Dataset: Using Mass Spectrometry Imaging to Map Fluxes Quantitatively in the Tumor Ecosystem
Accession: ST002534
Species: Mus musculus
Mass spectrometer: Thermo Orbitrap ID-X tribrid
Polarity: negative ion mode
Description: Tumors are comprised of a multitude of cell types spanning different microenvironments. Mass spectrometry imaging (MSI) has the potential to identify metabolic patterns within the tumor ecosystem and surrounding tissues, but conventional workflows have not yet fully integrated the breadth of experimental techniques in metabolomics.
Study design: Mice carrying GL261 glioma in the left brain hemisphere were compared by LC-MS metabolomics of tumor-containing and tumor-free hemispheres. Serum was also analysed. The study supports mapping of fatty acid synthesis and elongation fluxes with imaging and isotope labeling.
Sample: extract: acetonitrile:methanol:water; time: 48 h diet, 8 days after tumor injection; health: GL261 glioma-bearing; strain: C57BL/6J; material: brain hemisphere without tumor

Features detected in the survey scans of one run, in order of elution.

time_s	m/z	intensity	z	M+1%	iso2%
42	367.358	3.4e4	-	-	-
42	91.021	3.0e4	-	-	-
43	289.275	3.6e4	-	-	-
45	264.254	1.7e4	-	-	-
45	92.022	1.3e4	-	-	-
47	269.213	3.6e4	-	-	-
47	303.254	3.2e4	-	-	-
47	267.265	2.9e4	-	-	-
47	192.116	2.8e4	-	-	-
47	197.155	2.8e4	-	-	-
47	299.259	2.5e4	-	-	-
47	295.264	2.2e4	-	-	-
47	309.222	1.9e4	-	-	-
48	562.519	3.6e4	-	-	-
48	564.536	3.3e4	-	-	-
48	599.320	2.4e4	-	-	-
48	227.166	2.4e4	-	-	-
48	159.130	2.3e4	-	-	-
48	229.181	2.2e4	-	-	-
48	846.586	2.2e4	-	-	-
48	571.277	1.8e4	-	-	-
48	239.202	1.7e4	-	-	-
50	866.554	3.6e4	-	-	-
50	213.150	3.6e4	-	-	-
50	199.134	3.4e4	-	-	-
50	159.128	3.4e4	-	-	-
50	622.298	2.8e4	-	-	-
50	126.905	2.3e4	-	-	-
50	217.145	2.2e4	-	-	-
50	229.145	2.1e4	-	-	-
50	832.607	1.8e4	-	-	-
50	191.108	1.7e4	-	-	-
50	74.991	1.4e4	-	-	-
50	336.327	1.3e4	-	-	-
52	804.576	3.7e4	-	-	-
52	459.202	2.9e4	-	-	-
52	201.113	2.7e4	-	-	-
52	824.579	2.5e4	-	-	-
52	279.124	2.0e4	-	-	-
52	868.569	2.0e4	-	-	-
52	401.291	1.8e4	-	-	-
52	241.145	1.7e4	-	-	-
52	277.156	1.5e4	-	-	-
52	251.166	1.4e4	-	-	-
52	789.576	1.4e4	-	-	-
52	223.134	1.4e4	-	-	-
52	213.015	1.2e4	-	-	-
52	639.519	7.2e3	-	-	-
53	187.134	3.6e4	-	-	-
53	188.075	3.6e4	-	-	-
53	127.076	2.5e4	-	-	-
53	115.076	2.5e4	-	-	-
53	233.155	2.4e4	-	-	-
53	791.591	2.3e4	1	77	-
53	85.029	2.2e4	-	-	-
53	213.113	2.1e4	-	-	-
53	413.197	1.9e4	-	-	-
53	353.233	1.8e4	-	-	-
53	167.108	1.7e4	-	-	-
53	239.060	1.4e4	-	-	-
53	96.977	1.3e4	-	-	-
53	818.557	1.2e4	-	-	-
53	394.270	8.5e3	-	-	-
55	313.119	3.2e4	-	-	-
55	228.161	2.4e4	-	-	-
55	196.025	2.3e4	-	-	-
55	226.181	2.2e4	-	-	-
55	237.125	1.9e4	-	-	-
55	165.041	1.9e4	-	-	-
55	173.082	1.8e4	-	-	-
55	155.071	1.7e4	-	-	-
55	128.035	1.6e4	-	-	-
55	241.108	9.4e3	-	-	-
55	114.936	8.7e3	-	-	-
55	87.009	7.3e3	-	-	-
55	167.071	6.0e3	-	-	-
57	169.087	3.6e4	-	-	-
57	126.905	2.7e4	-	-	-
57	191.128	2.7e4	-	-	-
57	101.024	2.4e4	-	-	-
57	112.052	2.4e4	-	-	-
57	229.156	1.7e4	-	-	-
57	131.071	1.7e4	-	-	-
57	129.056	1.7e4	-	-	-
57	75.962	1.4e4	-	-	-
57	217.108	1.2e4	-	-	-
57	628.325	1.0e4	-	-	-
57	175.062	9.9e3	-	-	-
57	154.087	9.6e3	-	-	-
57	125.097	7.6e3	-	-	-
57	229.108	7.5e3	-	-	-
57	219.124	7.1e3	-	-	-
58	500.278	3.3e4	1	36	-
58	584.357	2.9e4	-	-	-
58	480.310	2.7e4	-	-	-
58	185.082	2.7e4	-	-	-
58	199.098	2.2e4	-	-	-
58	93.001	2.1e4	-	-	-
58	93.035	2.1e4	-	-	-
58	172.991	1.8e4	-	-	-
58	604.326	1.4e4	-	-	-
58	527.289	1.4e4	1	29	-
58	478.294	1.3e4	-	-	-
58	452.279	1.3e4	-	-	-
58	585.351	1.3e4	-	-	-
58	158.090	1.2e4	-	-	-
58	468.239	1.0e4	-	-	-
58	130.931	1.0e4	-	-	-
58	77.970	1.0e4	-	-	-
58	213.964	9.2e3	-	-	-
58	464.315	8.9e3	-	-	-
58	436.283	7.6e3	-	-	-
58	78.967	6.7e3	-	-	-
58	99.020	6.4e3	-	-	-
58	345.207	5.5e3	-	-	-
58	123.902	5.2e3	-	-	-
58	102.056	4.7e3	-	-	-
60	136.040	3.0e4	-	-	-
60	137.024	2.3e4	-	-	-
60	559.335	2.3e4	1	22	-
60	83.025	1.8e4	-	-	-
60	214.145	1.7e4	-	-	-
60	171.012	1.5e4	-	-	-
60	469.744	1.1e4	-	-	-
60	139.076	1.1e4	-	-	-
60	771.929	1.0e4	2	66	-
60	462.299	1.0e4	-	-	-
60	540.331	7.5e3	-	-	-
60	192.132	7.2e3	-	-	-
60	113.061	7.2e3	-	-	-
62	135.045	1.7e4	-	-	-
62	165.056	1.4e4	-	-	-
62	237.135	9.5e3	-	-	-
62	147.066	8.4e3	-	-	-
62	172.098	8.4e3	-	-	-
62	183.066	6.7e3	-	-	-
62	138.020	6.4e3	-	-	-
62	570.372	4.3e3	-	-	-
62	846.591	4.3e3	-	-	-
63	91.021	2.5e4	-	-	-
63	161.082	2.5e4	-	-	-
63	159.066	2.2e4	-	-	-
63	171.066	2.0e4	-	-	-
63	203.092	1.5e4	-	-	-
63	115.040	1.4e4	-	-	-
63	87.045	1.3e4	-	-	-
63	189.077	1.2e4	-	-	-
63	158.082	1.2e4	-	-	-
63	378.241	1.1e4	-	-	-
63	151.040	9.4e3	-	-	-
63	227.093	9.3e3	-	-	-
63	199.061	8.2e3	-	-	-
63	145.051	7.4e3	-	-	-
63	192.066	7.4e3	-	-	-
63	187.061	6.5e3	-	-	-
63	140.986	6.3e3	-	-	-
63	157.051	6.3e3	-	-	-
63	125.024	6.0e3	-	-	-
63	142.051	5.1e3	-	-	-
63	127.040	5.0e3	-	-	-
63	213.077	4.4e3	-	-	-
63	164.072	3.6e3	-	-	-
63	141.056	3.4e3	-	-	-
65	85.029	3.0e4	-	-	-
65	116.934	2.1e4	-	-	-
65	88.040	1.5e4	-	-	-
65	125.899	1.4e4	-	-	-
65	173.045	1.1e4	-	-	-
65	169.098	8.9e3	-	-	-
65	96.970	8.8e3	-	-	-
65	105.044	7.1e3	-	-	-
65	181.050	6.3e3	-	-	-
65	131.035	5.5e3	-	-	-
65	233.103	5.5e3	-	-	-
65	161.045	5.3e3	-	-	-
65	111.009	5.3e3	-	-	-
65	245.103	4.3e3	-	-	-
65	116.035	3.4e3	-	-	-
67	90.027	3.3e4	-	-	-
67	835.525	1.0e4	-	-	-
67	75.008	7.2e3	-	-	-
67	212.835	3.7e3	-	-	-
69	191.056	8.5e3	-	-	-
69	94.039	8.4e3	-	-	-
69	121.040	5.7e3	-	-	-
69	133.052	5.4e3	-	-	-
69	131.045	3.9e3	-	-	-
69	89.941	3.4e3	-	-	-
69	132.048	3.3e3	-	-	-
69	273.985	3.0e3	-	-	-
69	92.031	2.0e3	-	-	-
70	804.578	7.3e3	-	-	-
70	172.958	5.6e3	-	-	-
70	154.947	5.3e3	-	-	-
70	115.076	4.5e3	-	-	-
70	807.590	1.8e3	-	-	-
72	100.986	3.0e3	-	-	-
72	143.915	2.8e3	-	-	-
72	235.954	2.4e3	-	-	-
72	752.553	2.2e3	-	-	-
74	194.906	1.3e4	-	-	-
74	838.565	1.9e3	-	-	-
74	833.609	1.8e3	-	-	-
76	116.928	3.5e4	-	-	-
76	121.040	2.8e4	-	-	-
76	171.139	5.9e3	-	-	-
76	836.539	5.8e3	-	-	-
76	178.051	3.2e3	-	-	-
76	871.593	2.3e3	-	-	-
76	833.617	2.1e3	-	-	-
76	835.621	1.9e3	-	-	-
78	834.531	3.6e4	-	-	-
78	790.541	2.1e4	-	-	-
78	766.540	1.3e4	1	46	14
78	774.545	1.3e4	-	-	-
78	823.584	9.2e3	-	-	-
78	772.529	4.9e3	-	-	-
78	134.894	3.8e3	-	-	-
78	769.550	2.3e3	-	-	-
78	894.578	2.2e3	1	50	-
78	844.559	2.0e3	-	-	-
80	129.019	2.6e4	-	-	-
80	108.995	4.4e3	-	-	-
80	748.531	3.6e3	-	-	-
80	255.229	3.4e3	-	-	-
80	866.559	3.1e3	-	-	-
80	738.510	2.0e3	1	60	-
82	791.592	6.3e3	-	-	-
82	79.030	5.4e3	-	-	-
82	94.039	4.3e3	-	-	-
82	122.044	2.7e3	-	-	-
82	178.051	2.7e3	-	-	-
83	96.985	3.2e3	-	-	-
83	832.613	2.5e3	-	-	-
85	108.996	3.0e4	-	-	-
85	109.041	6.6e3	-	-	-
85	842.557	4.8e3	-	-	-
85	871.582	3.0e3	-	-	-
85	837.543	2.6e3	-	-	-
85	700.530	2.6e3	-	-	-
87	112.985	3.1e4	-	-	-
87	98.025	4.6e3	-	-	-
87	138.019	1.9e3	-	-	-
89	77.970	6.3e3	-	-	-
89	100.934	3.9e3	-	-	-
89	93.019	3.5e3	-	-	-
89	134.894	3.2e3	-	-	-
89	99.020	3.2e3	-	-	-
89	584.356	2.0e3	-	-	-
91	99.926	1.1e4	-	-	-
91	75.962	1.1e4	-	-	-
91	71.014	5.9e3	-	-	-
91	83.025	4.5e3	-	-	-
93	95.980	2.2e4	-	-	-
93	151.040	9.3e3	-	-	-
93	101.061	6.3e3	-	-	-
93	117.929	5.8e3	-	-	-
93	92.022	5.4e3	-	-	-
93	130.944	5.3e3	-	-	-
93	123.902	2.5e3	-	-	-
95	93.001	2.1e4	-	-	-
95	100.934	9.5e3	-	-	-
95	92.027	2.9e3	-	-	-
95	778.566	2.3e3	-	-	-
97	112.051	2.4e4	-	-	-
97	87.009	8.6e3	-	-	-
97	849.609	2.7e3	-	-	-
97	835.624	1.7e3	-	-	-
98	820.574	3.4e4	-	-	-
98	794.558	2.1e4	1	43	18
98	116.927	1.7e4	-	-	-
98	791.543	1.0e4	-	-	-
98	94.039	8.0e3	-	-	-
98	112.984	6.7e3	-	-	-
98	92.026	3.8e3	-	-	-
98	772.531	3.8e3	-	-	-
98	744.554	2.5e3	1	52	-
98	117.055	2.5e3	-	-	-
98	728.554	2.4e3	1	73	-
98	700.525	2.4e3	1	66	-
98	804.581	2.2e3	-	-	-
98	160.044	1.7e3	-	-	-
100	166.054	3.6e4	-	-	-
100	834.531	2.4e4	-	-	-
100	766.539	1.6e4	1	43	16
100	791.594	1.5e4	1	49	-
100	774.547	1.3e4	1	47	-
100	750.545	8.4e3	1	55	-
100	747.517	7.0e3	-	-	-
100	582.339	4.9e3	1	37	-
100	728.561	4.8e3	1	37	-
100	198.954	4.6e3	-	-	-
100	762.510	4.4e3	1	51	-
100	311.169	3.9e3	-	-	-
100	871.583	3.5e3	-	-	-
100	798.649	3.3e3	1	47	-
100	789.577	3.3e3	1	47	-
100	93.009	2.9e3	-	-	-
100	125.900	2.9e3	-	-	-
100	885.553	2.8e3	-	-	-
100	846.578	2.7e3	-	-	-
100	793.549	2.7e3	-	-	-
100	778.579	2.6e3	-	-	-
100	843.562	2.5e3	-	-	-
100	525.283	2.5e3	-	-	-
100	276.932	2.4e3	-	-	-
100	777.558	2.2e3	-	-	-
100	825.590	2.1e3	-	-	-
100	738.507	2.0e3	-	-	-
100	602.331	1.9e3	-	-	-
100	96.970	1.7e3	-	-	-
102	117.929	2.1e4	-	-	-
102	584.357	6.4e3	1	19	-
102	557.328	3.5e3	-	-	-
102	78.959	3.2e3	-	-	-
102	599.320	3.1e3	-	-	-
102	464.315	2.7e3	-	-	-
102	722.516	2.7e3	1	64	-
102	68.996	2.5e3	-	-	-
102	527.289	2.4e3	-	-	-
102	568.267	1.7e3	-	-	-
104	114.934	7.6e3	-	-	-
104	311.169	3.6e3	1	26	-
104	95.025	2.8e3	-	-	-
104	96.970	2.6e3	-	-	-
104	138.019	1.9e3	-	-	-
106	480.309	1.4e4	-	-	-
106	83.024	9.6e3	-	-	-
106	792.599	5.3e3	-	-	-
106	159.066	5.1e3	-	-	-
106	78.967	4.4e3	-	-	-
106	726.546	3.7e3	1	50	-
106	585.353	2.8e3	-	-	-
106	210.008	1.9e3	-	-	-
106	90.010	1.9e3	-	-	-
108	237.125	3.8e4	-	-	-
108	556.324	3.6e4	1	22	6
108	90.027	2.8e4	-	-	-
108	151.040	1.8e4	1	9	-
108	766.541	1.1e4	-	-	-
108	452.279	9.4e3	1	31	-
108	559.336	7.2e3	-	-	-
108	584.359	6.6e3	-	-	-
108	500.279	6.4e3	-	-	-
108	118.927	5.9e3	-	-	-
108	270.812	5.5e3	-	-	-
108	116.934	4.6e3	-	-	-
108	145.014	4.3e3	-	-	-
108	105.936	4.2e3	-	-	-
108	325.185	4.0e3	-	-	-
108	436.284	3.8e3	-	-	-
108	87.004	3.2e3	-	-	-
108	241.996	2.9e3	-	-	-
108	88.012	2.6e3	-	-	-
108	162.982	2.5e3	-	-	-
108	97.931	2.5e3	-	-	-
108	297.153	2.2e3	-	-	-
108	290.776	2.1e3	-	-	-
108	339.200	1.9e3	-	-	-
110	114.936	1.4e4	-	-	-
110	469.101	9.4e3	-	-	-
110	134.047	9.0e3	-	-	-
110	147.066	8.9e3	-	-	-
110	123.902	8.3e3	-	-	-
110	129.055	7.4e3	-	-	-
110	103.004	6.7e3	-	-	-
110	87.045	5.8e3	-	-	-
110	171.066	4.9e3	-	-	-
110	145.050	4.0e3	-	-	-
110	110.975	3.5e3	-	-	-
110	157.050	3.3e3	-	-	-
110	178.051	3.0e3	-	-	-
110	125.900	2.9e3	-	-	-
110	80.965	2.6e3	-	-	-
110	96.009	2.2e3	-	-	-
110	154.087	2.0e3	-	-	-
110	248.080	1.9e3	-	-	-
111	117.056	1.5e4	-	-	-
111	734.911	1.5e4	2	81	-
111	133.087	1.3e4	-	-	-
111	134.036	1.2e4	-	-	-
111	157.014	1.2e4	-	-	-
111	221.030	1.1e4	-	-	-
111	143.035	9.6e3	-	-	-
111	137.035	7.8e3	-	-	-
111	173.082	7.3e3	-	-	-
111	133.050	6.5e3	-	-	-
111	173.045	5.4e3	-	-	-
111	141.019	5.3e3	-	-	-
111	113.036	4.9e3	-	-	-
111	113.024	3.9e3	-	-	-
111	89.022	3.4e3	-	-	-
111	175.061	3.4e3	-	-	-
111	189.077	3.2e3	-	-	-
111	170.082	3.2e3	-	-	-
111	161.045	3.1e3	-	-	-
111	120.996	3.1e3	-	-	-
111	150.056	3.1e3	-	-	-
111	203.092	2.9e3	-	-	-
111	175.025	2.8e3	-	-	-
